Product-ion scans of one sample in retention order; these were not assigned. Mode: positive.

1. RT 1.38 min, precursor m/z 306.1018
90.9775 = 68 / 97.0291 = 5 / 127.0391 = 4 /
139.0729 = 5 / 144.0482 = 47 / 144.9812 = 5 /
151.0727 = 4 / 158.9966 = 8 / 162.9918 = 4 /
177.0075 = 6 / 253.8809 = 4 / 256.8780 = 4 /
288.0890 = 7 / 306.1009 = 100

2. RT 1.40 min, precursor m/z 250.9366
121.0289 = 16 / 129.0041 = 5 / 147.0140 = 13 /
149.0022 = 9 / 161.0291 = 7 / 184.8896 = 5 /
184.9802 = 100 / 189.0244 = 10 / 191.0218 = 4 /
191.0393 = 10 / 195.0029 = 8 / 211.1452 = 9 /
215.0130 = 5 / 233.0805 = 6

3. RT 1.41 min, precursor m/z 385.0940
145.0078 = 51 / 163.0183 = 58 / 175.0185 = 36 /
187.0185 = 36 / 203.0530 = 57 / 205.0291 = 84 /
229.0287 = 83 / 247.0393 = 100 / 259.0393 = 31 /
265.0499 = 78 / 266.0085 = 23 / 289.0500 = 24 /
356.9984 = 26 / 357.1490 = 29

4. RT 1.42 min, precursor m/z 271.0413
90.9775 = 5 / 104.9930 = 29 / 116.9928 = 5 /
134.0195 = 6 / 135.0034 = 7 / 161.0547 = 6 /
165.0136 = 6 / 173.0549 = 100 / 174.0594 = 10 /
191.0656 = 32 / 203.0535 = 8 / 221.0760 = 37 /
222.0786 = 5 / 269.1110 = 28

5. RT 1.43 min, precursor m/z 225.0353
90.9775 = 41 / 104.9930 = 100 / 116.9927 = 18 /
135.0033 = 7 / 186.0472 = 4

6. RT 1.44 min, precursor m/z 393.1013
57.0710 = 3 / 71.0866 = 5 / 85.0293 = 1 /
149.0236 = 33 / 150.0269 = 6 / 151.0729 = 2 /
167.0341 = 3 / 200.9742 = 3 / 231.0477 = 3 /
257.0632 = 2 / 319.0642 = 1 / 393.0999 = 100

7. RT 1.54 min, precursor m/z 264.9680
57.0346 = 4 / 61.0117 = 19 / 89.0241 = 5 /
142.9507 = 6 / 176.9698 = 11 / 197.0924 = 4 /
203.9688 = 8 / 204.9650 = 100 / 205.9655 = 12 /
206.9620 = 8

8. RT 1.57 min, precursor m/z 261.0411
86.0972 = 5 / 105.0375 = 100 / 106.0412 = 4 /
197.0428 = 11 / 197.0924 = 98 / 198.0958 = 11 /
202.9686 = 7 / 243.0464 = 5 / 259.0788 = 10 /
261.0384 = 13

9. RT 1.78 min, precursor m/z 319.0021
105.0376 = 9 / 159.0068 = 55 / 159.0766 = 9 /
162.9737 = 54 / 180.9845 = 87 / 195.0072 = 15 /
198.9950 = 10 / 213.0175 = 36 / 227.0529 = 9 /
241.0120 = 100 / 255.0838 = 17 / 301.0530 = 13 /
317.0842 = 23 / 317.1212 = 17

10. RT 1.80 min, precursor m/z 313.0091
105.0375 = 5 / 134.9791 = 21 / 145.0498 = 8 /
152.9894 = 24 / 156.9810 = 6 / 174.9916 = 32 /
193.0024 = 30 / 234.9947 = 100 / 235.9980 = 7 /
243.0477 = 36 / 253.0053 = 39 / 259.0813 = 8 /
261.0605 = 9 / 277.0919 = 8

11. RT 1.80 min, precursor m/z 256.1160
134.9565 = 28 / 150.9512 = 23 / 152.9668 = 22 /
161.0710 = 11 / 168.9617 = 9 / 178.9462 = 78 /
184.0971 = 15 / 194.9615 = 5 / 195.9601 = 5 /
196.9569 = 100 / 197.9588 = 6 / 212.0914 = 4 /
256.1159 = 47

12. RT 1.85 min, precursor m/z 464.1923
79.0222 = 6 / 151.0392 = 6 / 179.0339 = 6 /
221.1175 = 100 / 222.1207 = 12 / 237.0836 = 6 /
258.9745 = 14 / 259.0117 = 7 / 263.0436 = 8 /
276.0758 = 8 / 277.0230 = 6 / 277.1434 = 8 /
404.1696 = 7 / 446.1812 = 17

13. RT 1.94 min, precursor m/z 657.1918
101.0605 = 7 / 147.0329 = 8 / 191.0594 = 16 /
217.0385 = 7 / 219.0905 = 40 / 237.1011 = 59 /
245.0328 = 16 / 263.0439 = 53 / 281.0547 = 22 /
317.0903 = 7 / 335.1014 = 100 / 336.1050 = 15 /
379.0544 = 8 / 451.1123 = 18

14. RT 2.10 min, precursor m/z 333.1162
153.9491 = 11 / 154.9468 = 12 / 171.9600 = 12 /
174.9744 = 12 / 215.0525 = 10 / 228.9838 = 12 /
243.0477 = 100 / 256.9797 = 13 / 271.0240 = 12 /
289.0348 = 13 / 315.1053 = 71 / 331.1005 = 15 /
331.1378 = 41 / 333.1161 = 64

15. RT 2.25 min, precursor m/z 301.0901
62.0196 = 32 / 141.1027 = 5 / 151.0729 = 94 /
161.9433 = 9 / 165.0887 = 9 / 178.0864 = 5 /
179.9541 = 9 / 211.1081 = 15 / 223.9438 = 36 /
253.1408 = 100 / 254.1436 = 14 / 261.1236 = 5 /
299.1085 = 6 / 301.0891 = 32

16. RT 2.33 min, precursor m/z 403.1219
73.0660 = 11 / 79.0221 = 18 / 101.0237 = 10 /
101.0599 = 9 / 107.0499 = 11 / 130.1595 = 28 /
136.0761 = 54 / 221.0925 = 13 / 299.1387 = 14 /
327.1342 = 40 / 331.0637 = 78 / 332.0678 = 11 /
401.1384 = 10 / 403.1169 = 100

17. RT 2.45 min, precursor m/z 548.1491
150.9513 = 36 / 165.9386 = 13 / 168.9619 = 16 /
183.9494 = 6 / 227.1389 = 23 / 233.9644 = 7 /
250.9669 = 18 / 268.9782 = 9 / 298.0616 = 7 /
299.0679 = 15 / 315.1051 = 10 / 316.0723 = 100 /
317.0762 = 18 / 326.0919 = 10

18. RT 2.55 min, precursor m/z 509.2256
60.0455 = 43 / 86.0973 = 21 / 152.0707 = 57 /
181.0503 = 17 / 197.1286 = 24 / 198.0765 = 100 /
199.0805 = 11 / 225.1240 = 13 / 239.1034 = 25 /
243.0482 = 14 / 255.1020 = 10 / 285.1078 = 48 /
312.1575 = 11 / 333.0829 = 6

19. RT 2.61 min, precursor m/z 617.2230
213.0436 = 19 / 215.0227 = 33 / 231.0540 = 44 /
233.0331 = 100 / 251.0441 = 56 / 261.1231 = 22 /
275.0440 = 58 / 287.0797 = 37 / 329.0906 = 46 /
331.0692 = 22 / 347.1018 = 19 / 349.0805 = 29 /
373.0811 = 25 / 391.0893 = 20

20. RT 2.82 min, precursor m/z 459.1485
197.1289 = 10 / 215.0502 = 5 / 223.0578 = 14 /
241.0684 = 100 / 241.1041 = 14 / 242.0718 = 11 /
243.1370 = 4

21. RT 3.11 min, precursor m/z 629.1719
261.1234 = 11 / 325.0871 = 6 / 341.0514 = 8 /
358.0770 = 10 / 359.0722 = 100 / 360.0733 = 23 /
361.0727 = 8 / 369.0575 = 29 / 370.0602 = 9 /
387.0676 = 12 / 601.1791 = 16 / 602.1794 = 7

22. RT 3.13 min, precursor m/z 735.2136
261.1230 = 13 / 358.0757 = 6 / 359.0720 = 100 /
360.0730 = 26 / 449.1207 = 6 / 475.0995 = 25 /
476.0985 = 5 / 492.1096 = 7 / 493.1089 = 44 /
494.1081 = 16 / 601.1771 = 6

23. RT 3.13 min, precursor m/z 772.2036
261.1247 = 5 / 315.0427 = 6 / 316.0482 = 4 /
333.0535 = 100 / 334.0551 = 6 / 348.0399 = 4 /
359.0718 = 28 / 361.0486 = 56 / 362.0501 = 6 /
366.0514 = 8 / 453.1141 = 5 / 469.1404 = 4 /
470.1779 = 4 / 471.1234 = 6

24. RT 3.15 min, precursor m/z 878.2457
221.2000 = 5 / 333.0532 = 80 / 337.3420 = 5 /
359.0257 = 11 / 359.0697 = 5 / 467.0896 = 100 /
468.0905 = 28 / 470.1786 = 7

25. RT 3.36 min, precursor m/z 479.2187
107.0499 = 5 / 211.1437 = 7 / 369.0603 = 12 /
420.1807 = 100 / 421.1842 = 34 / 479.2218 = 11

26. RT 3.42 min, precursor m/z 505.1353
211.1450 = 5 / 217.0498 = 100 / 218.0535 = 14 /
259.0598 = 4 / 301.0712 = 11 / 313.1070 = 5 /
343.0810 = 18 / 344.0838 = 5

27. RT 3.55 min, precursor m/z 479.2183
121.0653 = 4 / 420.1806 = 100 / 421.1840 = 32 /
422.1865 = 4 / 479.2171 = 12

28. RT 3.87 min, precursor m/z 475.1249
89.0605 = 5 / 115.0758 = 5 / 151.0396 = 8 /
217.0505 = 17 / 297.0755 = 7 / 325.0712 = 44 /
326.0753 = 8 / 343.0816 = 100 / 344.0850 = 19

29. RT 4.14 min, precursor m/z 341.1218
101.0605 = 6 / 213.0735 = 6 / 259.0602 = 100 /
285.0396 = 4 / 301.0709 = 7 / 325.0707 = 5 /
341.1208 = 33

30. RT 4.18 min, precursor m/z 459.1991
70.0661 = 5 / 86.0972 = 9 / 187.0732 = 100 /
188.0773 = 12 / 248.1026 = 15 / 278.1126 = 49 /
279.1168 = 8 / 312.0866 = 19 / 330.0974 = 44 /
331.1010 = 8 / 369.1320 = 19 / 370.1346 = 8 /
371.1467 = 7 / 457.1671 = 5

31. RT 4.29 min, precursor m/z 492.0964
227.1068 = 5 / 255.1013 = 15 / 287.0555 = 16 /
287.1277 = 18 / 288.0623 = 18 / 289.0670 = 4 /
331.0812 = 12 / 332.0891 = 100 / 333.0931 = 21 /
369.1701 = 4 / 380.1494 = 8 / 384.1807 = 5 /
412.1759 = 4

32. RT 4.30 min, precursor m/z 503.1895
107.0498 = 7 / 151.0391 = 33 / 263.0891 = 100 /
264.0923 = 13

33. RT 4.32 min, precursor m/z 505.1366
107.0498 = 12 / 151.0392 = 100 / 152.0425 = 9 /
263.0890 = 33 / 264.0919 = 9 / 297.0768 = 5

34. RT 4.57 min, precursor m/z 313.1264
113.0601 = 2 / 139.0757 = 4 / 155.0705 = 5 /
166.1229 = 4 / 181.0862 = 7 / 213.0739 = 18 /
214.0769 = 2 / 223.0580 = 4 / 239.0529 = 2 /
241.0683 = 40 / 242.0715 = 4 / 273.0392 = 2 /
311.1111 = 5 / 313.1261 = 100

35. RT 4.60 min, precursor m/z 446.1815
72.0818 = 33 / 137.0600 = 23 / 170.0450 = 7 /
227.1067 = 8 / 250.1437 = 96 / 251.1469 = 19 /
253.0859 = 11 / 255.1016 = 9 / 267.1703 = 100 /
268.1735 = 20 / 271.0963 = 12 / 350.1389 = 8 /
367.1543 = 10 / 378.1340 = 8

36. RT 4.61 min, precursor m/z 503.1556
73.0658 = 5 / 107.0497 = 18 / 151.0391 = 8 /
217.0498 = 100 / 218.0532 = 14 / 259.0600 = 7 /
301.0707 = 13 / 343.0813 = 24 / 344.0851 = 5

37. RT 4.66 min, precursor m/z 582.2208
120.0814 = 21 / 166.0867 = 15 / 173.0559 = 5 /
175.0604 = 10 / 235.1082 = 12 / 245.0926 = 31 /
281.1134 = 9 / 291.0840 = 36 / 292.0867 = 7 /
293.1360 = 100 / 294.1394 = 12 / 302.1139 = 10 /
313.1262 = 17 / 524.1332 = 5

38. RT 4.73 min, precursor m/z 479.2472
61.0117 = 5 / 105.0375 = 16 / 135.0809 = 49 /
136.0841 = 4 / 161.0962 = 7 / 173.0963 = 7 /
209.1175 = 100 / 210.1209 = 13 / 221.0996 = 9

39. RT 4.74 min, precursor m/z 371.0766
121.0654 = 6 / 189.0549 = 17 / 214.0627 = 7 /
217.0498 = 100 / 218.0532 = 14 / 259.0602 = 4 /
281.0821 = 7 / 325.0701 = 9 / 353.0656 = 47 /
354.0685 = 11

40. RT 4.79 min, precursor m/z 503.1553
107.0497 = 7 / 151.0392 = 19 / 217.0498 = 100 /
218.0532 = 13 / 301.0710 = 10 / 343.0813 = 21 /
344.0855 = 4

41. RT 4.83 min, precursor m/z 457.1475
331.0792 = 100 / 331.1155 = 12 / 332.0823 = 19 /
457.1464 = 18

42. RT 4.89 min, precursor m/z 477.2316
101.0427 = 21 / 119.0530 = 5 / 135.0809 = 58 /
136.0846 = 5 / 173.0965 = 11 / 191.1070 = 9 /
209.1176 = 100 / 210.1210 = 9 / 217.0497 = 5 /
477.2308 = 40

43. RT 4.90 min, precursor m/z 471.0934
101.0604 = 4 / 311.0552 = 4 / 339.0501 = 100 /
340.0536 = 23 / 452.1674 = 4

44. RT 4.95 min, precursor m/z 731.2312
203.0683 = 14 / 204.0761 = 100 / 205.0829 = 25 /
217.0494 = 8 / 301.0704 = 4 / 369.0576 = 11 /
385.1476 = 4

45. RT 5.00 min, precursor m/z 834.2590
112.0375 = 30 / 181.0346 = 8 / 187.0368 = 19 /
201.0526 = 26 / 230.0544 = 10 / 272.0889 = 18 /
302.1001 = 39 / 320.1104 = 100 / 369.0582 = 71 /
370.0607 = 10 / 470.1763 = 8 / 486.1721 = 25 /
487.1764 = 9 / 488.1879 = 29

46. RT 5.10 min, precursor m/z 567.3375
182.0791 = 10 / 295.1632 = 100 / 296.1664 = 14

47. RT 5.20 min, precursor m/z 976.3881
470.1791 = 10 / 530.2029 = 2 / 929.3491 = 3 /
933.3723 = 5 / 940.3616 = 5 / 958.3743 = 20 /
959.3643 = 35 / 960.3577 = 15 / 976.3857 = 100

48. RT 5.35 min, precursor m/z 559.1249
151.0392 = 100 / 152.0427 = 8 / 177.0184 = 11 /
217.0498 = 6 / 295.0590 = 4 / 323.0552 = 5 /
325.0714 = 10 / 337.0716 = 5 / 351.0502 = 7 /
365.0655 = 22 / 366.0681 = 4 / 391.0791 = 5 /
407.0760 = 19 / 408.0786 = 6

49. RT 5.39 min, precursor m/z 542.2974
135.0809 = 48 / 136.0844 = 4 / 149.0812 = 5 /
173.0963 = 19 / 191.1072 = 5 / 265.1439 = 4 /
283.1542 = 100 / 284.1576 = 18

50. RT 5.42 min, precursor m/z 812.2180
203.0680 = 5 / 204.0761 = 17 / 367.0433 = 10 /
436.1363 = 11 / 450.1512 = 12 / 468.1631 = 100 /
469.1663 = 26 / 470.1781 = 15

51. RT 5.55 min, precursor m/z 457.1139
121.0651 = 8 / 217.0499 = 7 / 325.0707 = 32 /
326.0750 = 6 / 351.0864 = 100 / 352.0897 = 23 /
369.1317 = 5 / 375.0864 = 6 / 377.1033 = 14 /
403.0813 = 5 / 421.0922 = 21 / 422.0963 = 6 /
439.1002 = 6 / 455.1873 = 32

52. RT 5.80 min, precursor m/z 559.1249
115.0758 = 11 / 135.0809 = 5 / 151.0392 = 100 /
152.0432 = 9 / 177.0187 = 9 / 217.0501 = 7 /
255.1012 = 5 / 323.0543 = 7 / 325.0704 = 10 /
351.0509 = 7 / 365.0654 = 21 / 391.0786 = 4 /
407.0760 = 19 / 408.0790 = 5

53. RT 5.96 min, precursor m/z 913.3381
436.1361 = 18 / 450.1523 = 5 / 468.1630 = 100 /
469.1664 = 25 / 470.1743 = 6

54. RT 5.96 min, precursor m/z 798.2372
436.1369 = 19 / 437.1396 = 5 / 450.1502 = 4 /
468.1632 = 100 / 469.1664 = 30 / 470.1757 = 5

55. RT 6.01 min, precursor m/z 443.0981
241.0486 = 12 / 297.0395 = 34 / 313.0346 = 33 /
325.0345 = 100 / 326.0392 = 29 / 327.0495 = 21 /
337.0339 = 17 / 353.0291 = 45 / 363.0863 = 22 /
379.0442 = 20 / 397.0927 = 22 / 407.0390 = 48 /
408.0424 = 13 / 425.0909 = 15

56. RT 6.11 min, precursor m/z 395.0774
135.0809 = 5 / 202.0866 = 9 / 209.1174 = 16 /
377.0655 = 100 / 378.0688 = 26

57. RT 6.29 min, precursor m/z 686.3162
253.1307 = 24 / 281.1263 = 13 / 412.1716 = 35 /
424.2207 = 100 / 425.1785 = 66 / 425.2256 = 13 /
426.1791 = 17 / 467.2265 = 21 / 470.2268 = 29 /
497.2383 = 10 / 510.2489 = 44 / 511.2484 = 11 /
526.2435 = 21 / 656.3052 = 9

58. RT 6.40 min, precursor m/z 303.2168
69.0709 = 68 / 93.0706 = 68 / 95.0864 = 77 /
107.0862 = 63 / 113.0966 = 100 / 119.0859 = 62 /
121.0652 = 61 / 135.1173 = 88 / 189.1642 = 88 /
202.0862 = 71 / 203.1798 = 100 / 217.0504 = 75 /
225.1851 = 85 / 249.1851 = 60

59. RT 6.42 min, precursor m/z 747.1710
147.0446 = 6 / 151.0392 = 10 / 189.0544 = 4 /
217.0497 = 100 / 218.0531 = 11 / 243.0288 = 22 /
259.0602 = 31 / 405.0971 = 22 / 406.0995 = 5 /
486.2818 = 7

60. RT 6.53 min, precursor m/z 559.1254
135.0807 = 6 / 151.0392 = 100 / 152.0426 = 9 /
177.0186 = 11 / 217.0495 = 9 / 229.0808 = 5 /
295.0595 = 4 / 323.0547 = 6 / 325.0708 = 9 /
351.0504 = 7 / 365.0656 = 21 / 366.0697 = 5 /
407.0762 = 17 / 408.0782 = 5

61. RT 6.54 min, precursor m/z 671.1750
241.0470 = 29 / 329.0998 = 100 / 330.1049 = 31 /
331.1099 = 6

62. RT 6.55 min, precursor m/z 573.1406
135.0809 = 6 / 151.0392 = 100 / 152.0424 = 9 /
191.0343 = 10 / 217.0495 = 5 / 227.0833 = 6 /
229.0825 = 8 / 231.0653 = 16 / 319.1528 = 6 /
337.0707 = 8 / 339.0862 = 11 / 365.0653 = 10 /
379.0808 = 17 / 421.0919 = 12

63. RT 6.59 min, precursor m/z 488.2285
103.0398 = 55 / 131.0859 = 90 / 135.0809 = 100 /
151.0391 = 55 / 173.0965 = 82 / 185.1331 = 56 /
209.1182 = 50 / 211.1125 = 65 / 266.0628 = 85 /
308.1289 = 80 / 318.1498 = 61 / 334.1441 = 52 /
336.1611 = 68 / 486.2835 = 81

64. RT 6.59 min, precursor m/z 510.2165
105.0375 = 6 / 135.0809 = 10 / 150.0678 = 6 /
173.0810 = 6 / 173.0965 = 7 / 209.1174 = 21 /
269.1175 = 5 / 375.1621 = 4 / 390.1858 = 100 /
391.1891 = 30 / 392.1865 = 6 / 433.2027 = 6 /
452.1679 = 8

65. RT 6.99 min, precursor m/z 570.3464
105.0375 = 100 / 114.0554 = 6 / 123.0480 = 32 /
180.0691 = 7 / 319.2421 = 8 / 337.2528 = 21 /
338.2559 = 5 / 366.2786 = 5 / 394.2740 = 21 /
395.2777 = 7 / 412.2845 = 10

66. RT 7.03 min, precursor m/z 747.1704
147.0442 = 29 / 151.0391 = 16 / 217.0497 = 65 /
218.0530 = 9 / 243.0290 = 15 / 259.0602 = 100 /
260.0638 = 15 / 405.0968 = 90 / 406.1007 = 23

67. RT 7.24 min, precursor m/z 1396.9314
319.2422 = 7 / 337.2526 = 28 / 338.2559 = 6 /
412.2846 = 100 / 413.2878 = 22 / 430.2950 = 31 /
431.2985 = 8 / 448.3057 = 5

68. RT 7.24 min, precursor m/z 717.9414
319.2425 = 6 / 337.2526 = 17 / 338.2559 = 5 /
412.2845 = 40 / 413.2879 = 12 / 430.2952 = 8 /
504.2631 = 100 / 505.2664 = 32 / 506.2691 = 6

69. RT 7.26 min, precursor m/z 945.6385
90.0558 = 16 / 319.2425 = 12 / 335.2372 = 11 /
337.2527 = 36 / 338.2558 = 8 / 339.2899 = 7 /
410.2688 = 12 / 412.2845 = 35 / 413.2875 = 8 /
426.3001 = 100 / 427.3035 = 29 / 428.2774 = 20 /
430.2958 = 8 / 444.3112 = 18

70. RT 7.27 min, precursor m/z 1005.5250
319.2422 = 8 / 337.2526 = 22 / 338.2561 = 9 /
412.2846 = 43 / 413.2879 = 21 / 430.2953 = 5 /
440.1685 = 6 / 540.2206 = 100 / 541.2236 = 30 /
542.2298 = 5

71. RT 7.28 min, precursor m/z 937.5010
269.1511 = 13 / 337.2529 = 16 / 338.2559 = 24 /
339.2595 = 19 / 340.2627 = 9 / 412.2846 = 29 /
413.2882 = 46 / 414.2909 = 47 / 415.2935 = 31 /
416.2959 = 11 / 472.1944 = 100 / 473.1976 = 26 /
488.2983 = 78 / 489.3016 = 23

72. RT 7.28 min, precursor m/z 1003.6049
76.0403 = 5 / 158.0812 = 6 / 209.1329 = 6 /
227.1433 = 6 / 319.2422 = 17 / 337.2526 = 47 /
338.2560 = 13 / 412.2845 = 100 / 413.2878 = 29 /
430.2952 = 8 / 500.3369 = 4 / 518.3480 = 10 /
519.3513 = 7 / 540.2205 = 50

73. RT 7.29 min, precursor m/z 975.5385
337.2524 = 32 / 412.2846 = 78 / 413.2890 = 17 /
430.2950 = 24 / 456.2495 = 21 / 474.2081 = 50 /
474.2598 = 100 / 475.2110 = 16 / 475.2628 = 29 /
488.2974 = 25 / 492.2229 = 37 / 510.2166 = 15 /
847.5195 = 25 / 848.5219 = 21

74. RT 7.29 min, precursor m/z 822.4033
295.0967 = 100 / 296.1001 = 18 / 313.1072 = 33 /
314.1107 = 6 / 319.2414 = 6 / 337.2526 = 14 /
339.0864 = 65 / 340.0899 = 12 / 412.2849 = 27 /
413.2881 = 9 / 488.2985 = 12

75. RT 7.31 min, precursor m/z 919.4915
218.0426 = 22 / 335.1256 = 30 / 336.1283 = 6 /
412.2849 = 8 / 454.1835 = 100 / 455.1866 = 25 /
472.1942 = 8 / 488.2980 = 25 / 489.3015 = 8

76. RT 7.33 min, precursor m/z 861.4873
185.1326 = 19 / 211.1124 = 20 / 239.1063 = 25 /
318.1494 = 22 / 336.1596 = 61 / 337.2523 = 36 /
364.1548 = 26 / 396.1440 = 100 / 396.2349 = 18 /
397.1444 = 17 / 412.2846 = 57 / 413.2895 = 20 /
454.1830 = 25 / 488.2980 = 22

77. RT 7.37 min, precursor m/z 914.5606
76.0403 = 6 / 158.0813 = 6 / 209.1327 = 4 /
213.1640 = 4 / 227.1433 = 7 / 319.2422 = 16 /
337.2528 = 49 / 338.2560 = 13 / 412.2846 = 100 /
413.2879 = 28 / 430.2953 = 11

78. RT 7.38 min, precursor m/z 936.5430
412.2848 = 5 / 413.2894 = 5 / 414.2917 = 4 /
471.2355 = 58 / 472.1932 = 17 / 472.2415 = 11 /
488.2982 = 100 / 489.3016 = 27

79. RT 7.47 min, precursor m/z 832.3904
319.2417 = 4 / 337.2528 = 12 / 367.0813 = 100 /
368.0848 = 21 / 412.2845 = 20 / 413.2884 = 6

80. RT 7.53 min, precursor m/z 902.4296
218.0426 = 11 / 267.1356 = 21 / 335.1255 = 6 /
436.1731 = 21 / 437.1764 = 5 / 454.1836 = 100 /
455.1871 = 25 / 471.2356 = 18

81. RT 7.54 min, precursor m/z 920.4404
236.0529 = 69 / 237.0565 = 6 / 454.1835 = 11 /
470.1783 = 5 / 471.2362 = 17 / 472.1932 = 100 /
473.1971 = 26

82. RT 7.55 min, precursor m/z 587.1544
147.0442 = 13 / 151.0391 = 32 / 231.0653 = 100 /
232.0685 = 14

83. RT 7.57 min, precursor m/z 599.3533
76.0403 = 9 / 133.0693 = 5 / 151.0395 = 4 /
158.0814 = 6 / 209.1335 = 9 / 227.1433 = 12 /
280.1443 = 6 / 281.1477 = 5 / 319.2428 = 22 /
320.2449 = 7 / 337.2529 = 59 / 338.2563 = 19 /
412.2848 = 100 / 413.2882 = 32

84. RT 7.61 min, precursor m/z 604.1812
70.0662 = 6 / 147.0442 = 7 / 151.0392 = 26 /
231.0654 = 100 / 232.0688 = 13 / 470.2876 = 8 /
492.2147 = 12

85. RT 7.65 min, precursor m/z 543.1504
109.0291 = 4 / 135.0807 = 4 / 151.0390 = 4 /
173.0961 = 4 / 185.1329 = 4 / 267.1353 = 5 /
329.1021 = 100 / 330.1057 = 21 / 347.1124 = 28 /
348.1165 = 6 / 379.0790 = 5 / 454.1832 = 4 /
516.2590 = 6

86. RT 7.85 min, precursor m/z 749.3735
89.0428 = 18 / 135.0809 = 100 / 136.0840 = 7 /
151.0392 = 5 / 173.0962 = 20 / 191.1069 = 28 /
209.1175 = 52 / 210.1203 = 6 / 325.1805 = 19 /
493.2583 = 9 / 749.3704 = 34

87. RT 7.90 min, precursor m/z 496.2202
280.1447 = 100 / 281.1479 = 21 / 308.1396 = 11 /
436.1729 = 6

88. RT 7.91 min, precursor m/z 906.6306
319.2424 = 5 / 337.2529 = 19 / 338.2562 = 5 /
429.3000 = 100 / 430.3035 = 28 / 447.3105 = 75 /
448.3138 = 21

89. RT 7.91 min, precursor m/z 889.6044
319.2424 = 11 / 337.2529 = 34 / 338.2561 = 9 /
355.2633 = 4 / 412.2849 = 18 / 413.2887 = 5 /
429.3002 = 100 / 430.3021 = 35 / 431.3028 = 4 /
447.3105 = 30 / 448.3130 = 10

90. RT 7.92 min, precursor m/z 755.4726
239.1795 = 16 / 245.1535 = 7 / 257.1899 = 10 /
271.1694 = 11 / 285.1851 = 100 / 286.1885 = 19 /
303.1958 = 73 / 304.1992 = 16 / 317.2270 = 7 /
331.1906 = 26 / 335.2373 = 19 / 353.2477 = 39 /
354.2511 = 11 / 371.2583 = 15

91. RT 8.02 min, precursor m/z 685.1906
115.0758 = 5 / 241.0473 = 41 / 242.0504 = 4 /
329.0998 = 100 / 330.1055 = 34 / 331.1108 = 5 /
337.2530 = 12 / 412.2845 = 12

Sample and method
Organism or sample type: Fusarium fujikuroi
Acquired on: Q Exactive
Study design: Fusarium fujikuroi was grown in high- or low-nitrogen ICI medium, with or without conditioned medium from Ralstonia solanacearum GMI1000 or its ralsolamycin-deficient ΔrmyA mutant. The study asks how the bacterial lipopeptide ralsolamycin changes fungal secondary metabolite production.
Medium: low-nitrogen ICI medium (6 mM NH4NO3)
Material: culture extract
Treatment: unconditioned medium control
Project: Fusarium
Keywords: Co-Culture 10% ICI 100% ICI
